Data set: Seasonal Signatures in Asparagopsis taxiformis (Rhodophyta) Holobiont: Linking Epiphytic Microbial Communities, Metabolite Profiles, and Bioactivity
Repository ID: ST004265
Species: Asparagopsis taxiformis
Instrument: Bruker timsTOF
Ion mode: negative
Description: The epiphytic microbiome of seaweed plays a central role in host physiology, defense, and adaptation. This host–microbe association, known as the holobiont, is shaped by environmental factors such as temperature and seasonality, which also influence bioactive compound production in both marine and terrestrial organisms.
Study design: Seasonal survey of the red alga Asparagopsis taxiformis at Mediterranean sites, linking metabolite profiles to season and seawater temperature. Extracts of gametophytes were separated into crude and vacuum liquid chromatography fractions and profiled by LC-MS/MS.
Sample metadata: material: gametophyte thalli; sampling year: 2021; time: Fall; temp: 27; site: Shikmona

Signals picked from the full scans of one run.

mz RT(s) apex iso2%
205.0354 26 3.8e5 -
219.0147 26 3.0e5 -
201.0041 26 1.4e5 -
286.8385 26 7.8e4 -
175.0250 26 5.6e4 -
178.9754 26 4.7e4 -
284.8405 26 4.1e4 -
288.8366 26 4.0e4 -
143.0350 26 4.0e4 -
117.0193 26 3.8e4 -
222.9248 26 3.7e4 -
224.9228 26 3.5e4 -
206.9122 26 2.8e4 -
358.8233 26 1.9e4 -
180.9724 26 1.6e4 -
191.0197 26 1.4e4 -
356.8251 26 8.8e3 -
161.0456 26 4.4e3 -
203.0198 28 2.5e5 -
276.7994 28 1.7e5 -
182.8250 28 1.6e5 -
180.8270 28 9.0e4 -
184.8229 28 8.6e4 -
330.9323 28 5.7e4 -
247.9791 28 5.4e4 -
160.8431 28 5.1e4 -
276.8202 28 4.2e4 -
274.8221 28 4.1e4 -
141.0185 28 3.8e4 -
284.7334 28 3.3e4 -
145.0143 28 2.9e4 -
158.8450 28 2.5e4 -
162.8409 28 2.4e4 -
235.0461 28 2.3e4 -
270.9112 28 1.9e4 -
199.9928 28 1.8e4 -
201.9907 28 1.7e4 -
281.9173 28 1.2e4 -
160.9220 28 1.2e4 -
327.9049 28 1.2e4 -
348.9417 28 1.1e4 -
313.9536 28 1.1e4 -
329.9033 28 1.1e4 -
162.9201 28 1.1e4 -
316.9526 28 1.0e4 -
198.8866 28 7.4e3 -
163.0247 28 5.2e3 -
194.9704 28 4.7e3 -
126.9050 30 1.0e7 -
346.9272 30 1.4e5 -
230.8112 30 1.1e5 -
228.8133 30 1.1e5 -
186.0408 30 6.5e4 -
135.0299 30 6.2e4 -
221.0303 30 5.6e4 -
159.0299 30 3.0e4 -
222.9074 30 2.3e4 -
103.0037 30 2.2e4 -
220.9094 30 2.2e4 -
176.9597 30 2.1e4 -
240.8731 30 2.0e4 -
342.8286 30 1.9e4 -
105.0194 30 1.8e4 -
160.9647 30 1.6e4 -
268.8953 30 1.6e4 -
104.9749 30 1.5e4 -
304.8049 30 1.4e4 -
148.9243 30 1.2e4 -
129.0194 30 1.2e4 -
150.9224 30 1.2e4 -
130.9985 30 1.2e4 -
115.0401 30 1.1e4 -
171.0301 30 1.1e4 -
344.7450 30 1.0e4 -
344.8263 30 1.0e4 -
140.9193 30 1.0e4 -
306.8020 30 1.0e4 -
202.8984 30 9.8e3 -
340.8303 30 9.6e3 -
188.9189 30 9.4e3 -
173.0093 30 9.3e3 -
196.9105 30 9.0e3 -
204.8966 30 9.0e3 -
248.8147 30 8.5e3 -
190.9168 30 8.4e3 -
139.0041 30 8.0e3 -
115.0037 30 8.0e3 -
192.9734 30 7.7e3 -
127.2260 30 7.5e3 -
352.9143 30 7.4e3 -
178.9569 30 7.3e3 -
287.0047 30 7.2e3 -
101.0244 30 7.1e3 -
250.8126 30 6.8e3 -
112.9870 30 6.7e3 -
390.7498 30 6.6e3 -
226.8937 30 6.6e3 -
208.9085 30 6.5e3 -
190.8964 30 6.4e3 -
236.9051 30 6.2e3 -
